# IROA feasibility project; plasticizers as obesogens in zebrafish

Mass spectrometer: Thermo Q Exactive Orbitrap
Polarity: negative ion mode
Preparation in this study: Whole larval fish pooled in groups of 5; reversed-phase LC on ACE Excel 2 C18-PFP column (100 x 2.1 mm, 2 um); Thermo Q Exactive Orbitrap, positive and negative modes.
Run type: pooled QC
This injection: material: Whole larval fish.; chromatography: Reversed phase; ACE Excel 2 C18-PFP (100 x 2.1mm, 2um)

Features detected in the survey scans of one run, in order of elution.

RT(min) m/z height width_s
7.35 168.836 1.5e4 2
7.35 427.000 1.3e4 2
7.35 189.078 1.2e4 1
7.35 348.968 1.2e4 2
7.35 205.073 1.1e4 9
7.35 514.978 1.1e4 2
7.35 379.003 9.5e4 2
7.35 407.025 9.0e4 2
7.35 173.009 8.1e4 2
7.35 385.019 7.5e4 2
7.35 162.839 7.0e4 2
7.35 160.842 6.4e4 2
7.35 339.039 3.8e4 2
7.35 191.020 3.0e4 2
7.35 198.052 2.1e4 46
7.35 87.005 1.9e4 2
7.35 116.934 1.7e4 11
7.35 453.007 1.6e4 2
7.35 251.022 1.6e4 1
7.35 170.833 1.6e4 2
7.35 221.068 1.5e4 3
7.35 170.961 1.5e4 1
7.35 178.062 1.4e4 9
7.35 214.047 1.3e4 1
7.35 130.051 1.2e4 4
7.35 166.025 1.2e4 3
7.35 295.578 1.1e4 2
7.35 140.035 1.0e4 2
7.36 635.069 1.3e4 1
7.36 162.031 1.3e4 4
7.36 374.990 1.3e4 2
7.36 196.941 1.2e4 7
7.36 303.034 1.2e4 2
7.36 128.010 1.1e4 5
7.37 92.007 6.0e4 3
7.37 125.900 4.0e4 17
7.37 102.949 1.7e4 17
7.37 169.062 1.1e4 5
7.37 151.051 1.0e4 10
7.37 123.902 6.6e4 17
7.37 114.936 3.2e4 14
7.37 180.973 9.5e4 73
7.37 180.923 2.2e4 14
7.37 182.921 1.5e4 12
7.38 98.024 7.2e4 31
7.38 112.015 1.0e4 17
7.38 146.939 7.8e4 108
7.38 87.019 1.3e4 48
7.38 128.959 1.3e4 18
7.38 151.063 1.0e4 2
7.39 92.025 7.4e4 15
7.39 138.860 1.3e4 10
7.39 88.965 2.0e4 15
7.40 92.007 6.4e4 3
7.40 227.041 3.0e4 2
7.40 112.989 2.6e4 5
7.40 232.915 1.7e4 44
7.40 424.920 1.2e4 8
7.40 133.041 1.3e4 7
7.44 88.981 1.4e4 3
7.44 90.009 1.1e4 5
7.45 95.025 4.0e4 7
7.45 372.902 1.4e4 16
7.45 175.959 5.3e4 79
7.45 89.010 2.4e4 7
7.46 316.946 1.7e4 16
7.49 190.928 9.5e4 81
7.49 102.956 8.9e4 77
7.49 158.979 5.9e4 73
7.49 112.989 2.9e4 11
7.49 320.887 1.0e4 6
7.50 92.007 6.7e4 8
7.50 90.981 1.1e4 10
7.50 89.991 9.3e4 11
7.50 92.928 1.2e4 16
7.51 89.010 1.8e4 12
7.51 198.894 1.0e4 4
7.51 136.932 1.1e4 16
7.52 159.980 1.1e4 9
7.52 440.888 1.1e4 15
7.54 304.914 4.5e4 79
7.54 83.036 1.0e4 16
7.55 310.930 3.8e4 16
7.55 178.949 3.7e4 63
7.55 166.924 3.4e4 72
7.55 137.047 1.3e4 19
7.57 180.900 1.2e4 16
7.58 378.919 1.9e4 16
7.59 92.007 6.6e4 2
7.59 176.960 2.3e4 68
7.60 446.906 1.1e4 15
7.60 104.954 3.4e4 66
7.60 258.916 1.3e4 13
7.62 248.960 4.7e4 57
7.63 113.989 4.3e4 77
7.63 129.976 2.8e4 17
7.63 197.963 1.6e4 3
7.63 133.052 1.1e4 7
7.63 160.976 1.0e4 4
7.63 92.025 6.8e4 6
